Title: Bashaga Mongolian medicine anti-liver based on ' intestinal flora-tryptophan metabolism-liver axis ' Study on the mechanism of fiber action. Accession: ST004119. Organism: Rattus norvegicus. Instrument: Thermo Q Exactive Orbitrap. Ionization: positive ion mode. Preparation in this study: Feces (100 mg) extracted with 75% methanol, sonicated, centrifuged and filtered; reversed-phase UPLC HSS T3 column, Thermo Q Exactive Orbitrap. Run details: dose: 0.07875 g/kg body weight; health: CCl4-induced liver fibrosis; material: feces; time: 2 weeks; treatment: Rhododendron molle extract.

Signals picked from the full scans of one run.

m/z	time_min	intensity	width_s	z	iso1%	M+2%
247.206	9.17	2.2e5	30	-	-	-
659.353	9.17	2.0e5	15	-	-	-
528.317	9.17	1.6e5	30	-	-	-
467.241	9.20	1.9e6	7	-	-	-
423.326	9.20	1.3e6	11	1	44	-
409.383	9.20	1.3e6	62	-	-	-
648.431	9.20	1.1e6	9	-	-	-
644.457	9.20	1.0e6	9	1	24	-
604.405	9.20	9.4e5	9	-	-	-
453.298	9.20	9.1e5	13	-	-	-
413.305	9.20	6.6e5	13	-	-	-
447.347	9.20	4.9e5	26	-	-	-
419.352	9.20	3.5e5	19	-	-	-
189.127	9.20	2.4e5	9	-	-	-
484.275	9.20	2.4e5	61	-	-	-
353.268	9.24	1.1e6	11	-	-	-
397.310	9.24	7.1e5	13	-	-	-
832.525	9.24	3.9e5	13	-	-	-
558.385	9.24	1.8e5	21	-	-	-
455.313	9.27	2.1e6	17	1	37	-
223.206	9.27	1.6e6	11	-	-	-
524.371	9.27	1.2e6	11	-	-	-
450.358	9.27	1.1e6	13	1	35	-
111.081	9.27	7.5e5	13	-	-	-
330.300	9.27	5.1e5	15	-	-	-
504.306	9.27	4.7e5	15	-	-	-
467.313	9.31	2.5e6	11	1	24	-
139.112	9.31	2.4e6	9	-	-	-
118.065	9.31	2.3e6	15	-	-	-
639.486	9.31	2.1e6	9	1	32	-
143.107	9.31	2.0e6	9	-	-	-
396.204	9.31	2.0e6	15	1	18	-
241.216	9.31	1.6e6	11	-	-	-
427.321	9.31	1.6e6	9	1	33	-
121.101	9.31	1.5e6	15	-	-	-
125.096	9.31	1.4e6	9	-	-	-
470.324	9.31	1.3e6	9	-	-	-
129.091	9.31	1.3e6	9	-	-	-
541.335	9.31	1.3e6	9	-	-	-
655.458	9.31	1.3e6	9	-	-	-
109.102	9.31	9.9e5	13	-	-	-
600.431	9.31	9.5e5	9	-	-	-
199.206	9.31	9.4e5	9	-	-	-
481.293	9.31	9.0e5	11	-	-	-
137.133	9.31	8.2e5	9	-	-	-
305.269	9.31	7.9e5	6	-	-	-
115.076	9.31	7.7e5	6	-	-	-
437.222	9.31	7.4e5	11	-	-	-
380.209	9.31	7.0e5	9	-	-	-
498.145	9.31	6.6e5	21	-	-	-
165.164	9.31	6.5e5	9	-	-	-
515.372	9.31	6.1e5	19	-	-	-
151.148	9.31	5.8e5	13	-	-	-
107.086	9.31	5.7e5	13	-	-	-
378.209	9.31	5.7e5	9	-	-	-
339.289	9.31	5.0e5	13	-	-	-
327.251	9.31	4.9e5	19	-	-	-
402.212	9.31	4.6e5	15	-	-	-
211.140	9.31	3.9e5	17	-	-	-
395.223	9.31	3.6e5	19	-	-	-
307.227	9.31	3.3e5	11	-	-	-
556.406	9.34	2.0e6	6	1	31	-
414.358	9.34	1.3e6	8	-	-	-
415.357	9.34	1.2e6	32	1	33	-
412.415	9.34	9.3e5	13	-	-	-
349.274	9.34	6.6e5	17	-	-	-
473.363	9.34	5.8e5	13	-	-	-
491.373	9.34	3.8e5	37	-	-	-
586.418	9.34	3.7e5	8	-	-	-
394.318	9.34	3.6e5	43	-	-	-
519.405	9.34	3.2e5	32	-	-	-
485.324	9.34	3.2e5	9	-	-	-
330.337	9.34	2.3e5	71	-	-	-
189.164	9.38	2.4e6	11	-	-	-
443.352	9.38	2.1e6	9	1	31	-
203.180	9.38	1.8e6	11	-	-	-
203.143	9.38	1.7e6	9	-	-	-
231.174	9.38	1.1e6	11	-	-	-
457.293	9.38	1.1e6	9	-	-	-
405.299	9.38	9.7e5	13	-	-	-
457.329	9.38	8.5e5	11	-	-	-
207.174	9.38	7.6e5	13	-	-	-
233.190	9.38	7.4e5	11	-	-	-
205.159	9.38	7.4e5	11	-	-	-
531.366	9.38	7.0e5	13	-	-	-
147.117	9.38	6.6e5	15	-	-	-
499.376	9.38	6.5e5	32	-	-	-
159.117	9.38	6.0e5	11	-	-	-
339.268	9.38	5.6e5	9	-	-	-
145.101	9.38	5.3e5	13	-	-	-
553.408	9.38	5.3e5	26	-	-	-
271.206	9.38	4.8e5	9	-	-	-
833.480	9.38	4.8e5	19	-	-	-
417.300	9.38	4.7e5	9	-	-	-
435.347	9.38	4.4e5	13	-	-	-
217.159	9.38	4.1e5	11	-	-	-
191.143	9.38	3.9e5	24	-	-	-
465.298	9.38	3.6e5	15	-	-	-
481.329	9.38	3.2e5	11	-	-	-
174.957	9.38	2.9e5	32	-	-	-
629.438	9.38	2.8e5	21	-	-	-
405.352	9.38	2.6e5	15	-	-	-
631.453	9.38	2.2e5	13	-	-	-
245.190	9.42	2.5e6	9	-	-	-
313.252	9.42	1.8e6	9	-	-	-
512.379	9.42	1.8e6	15	1	28	-
347.294	9.42	1.7e6	11	-	-	-
331.263	9.42	1.6e6	9	-	-	-
385.310	9.42	1.6e6	9	-	-	-
219.174	9.42	1.5e6	11	-	-	-
259.206	9.42	1.2e6	11	-	-	-
175.148	9.42	1.2e6	17	-	-	-
327.268	9.42	1.2e6	9	-	-	-
217.195	9.42	1.1e6	13	-	-	-
303.701	9.42	9.8e5	9	-	-	-
133.101	9.42	9.0e5	11	-	-	-
193.159	9.42	8.7e5	15	-	-	-
375.289	9.42	8.0e5	15	-	-	-
201.164	9.42	7.2e5	15	-	-	-
173.133	9.42	6.7e5	11	-	-	-
359.202	9.42	6.6e5	30	-	-	-
338.269	9.42	6.2e5	6	-	-	-
551.395	9.42	5.7e5	9	-	-	-
510.452	9.42	5.4e5	6	-	-	-
629.475	9.42	4.9e5	28	-	-	-
119.086	9.42	4.3e5	11	-	-	-
263.201	9.42	4.2e5	9	-	-	-
131.086	9.42	2.5e5	11	-	-	-
353.269	9.45	1.2e6	9	-	-	-
490.361	9.45	9.1e5	6	-	-	-
165.091	9.45	7.0e5	15	-	-	-
354.319	9.45	6.9e5	11	-	-	-
413.378	9.45	6.7e5	38	-	-	-
328.284	9.45	5.3e5	13	-	-	-
529.382	9.45	5.0e5	9	2	69	-
395.305	9.45	3.9e5	24	-	-	-
717.395	9.45	3.4e5	32	-	-	-
425.305	9.45	2.4e5	19	-	-	-
445.331	9.45	2.1e5	28	-	-	-
468.353	9.49	2.4e6	11	-	-	-
507.369	9.49	1.1e6	11	2	55	-
295.263	9.49	5.1e5	21	-	-	-
224.056	9.49	4.9e5	6	-	-	-
314.269	9.49	4.4e5	17	-	-	-
412.257	9.49	4.0e5	15	-	-	-
413.267	9.49	2.5e5	17	-	-	-
167.013	9.49	2.5e5	19	-	-	-
241.252	9.52	9.4e5	9	-	-	-
473.309	9.52	6.4e5	11	-	-	-
298.282	9.52	2.3e5	17	-	-	-
310.274	9.56	1.7e6	9	-	-	-
485.858	9.56	7.9e5	11	-	-	-
487.833	9.56	6.5e5	11	-	-	-
396.420	9.56	3.9e5	11	-	-	-
593.332	9.56	3.2e5	11	-	-	-
473.326	9.56	2.8e5	23	-	-	-
359.703	9.56	2.4e5	21	-	-	-
131.165	9.56	1.8e5	67	-	-	-
359.294	9.59	2.5e6	9	-	-	-
432.267	9.59	2.2e6	21	2	49	-
277.216	9.59	2.1e6	9	-	-	-
463.342	9.59	2.1e6	11	2	48	-
399.326	9.59	2.0e6	17	1	35	-
433.367	9.59	1.1e6	9	-	-	-
465.821	9.59	8.0e5	13	2	50	-
429.282	9.59	7.3e5	11	-	-	-
309.279	9.59	5.2e5	11	-	-	-
430.376	9.59	3.6e5	24	-	-	-
389.305	9.59	3.2e5	11	-	-	-
863.525	9.59	2.3e5	28	-	-	-
100.014	9.59	1.7e5	26	-	-	-
343.222	9.63	1.9e6	8	-	-	-
453.336	9.63	1.8e6	8	-	-	-
398.199	9.63	1.7e6	8	-	-	-
546.353	9.63	1.4e6	9	-	-	-
394.204	9.63	1.3e6	13	-	-	-
235.242	9.63	1.3e6	8	-	-	-
443.807	9.63	1.1e6	11	2	38	-
291.232	9.63	1.1e6	15	-	-	-
457.367	9.63	1.1e6	8	-	-	-
161.133	9.63	9.4e5	17	-	-	-
864.624	9.63	9.3e5	9	-	-	-
193.159	9.63	9.1e5	8	-	-	-
179.143	9.63	8.9e5	8	-	-	-
165.128	9.63	7.5e5	8	-	-	-
471.347	9.63	6.6e5	11	-	-	-
123.117	9.63	6.4e5	19	-	-	-
432.816	9.63	6.2e5	9	-	-	-
151.112	9.63	4.9e5	11	-	-	-
211.169	9.63	4.8e5	8	-	-	-
111.117	9.63	4.6e5	13	-	-	-
179.179	9.63	3.7e5	6	-	-	-
169.122	9.63	3.4e5	11	-	-	-
327.289	9.63	3.3e5	15	-	-	-
291.268	9.63	2.7e5	8	-	-	-
273.221	9.66	2.4e6	17	1	23	-
411.326	9.66	2.1e6	11	1	31	-
255.211	9.66	1.1e6	17	1	18	-
297.279	9.66	9.9e5	30	-	-	-
417.336	9.66	9.0e5	11	-	-	-
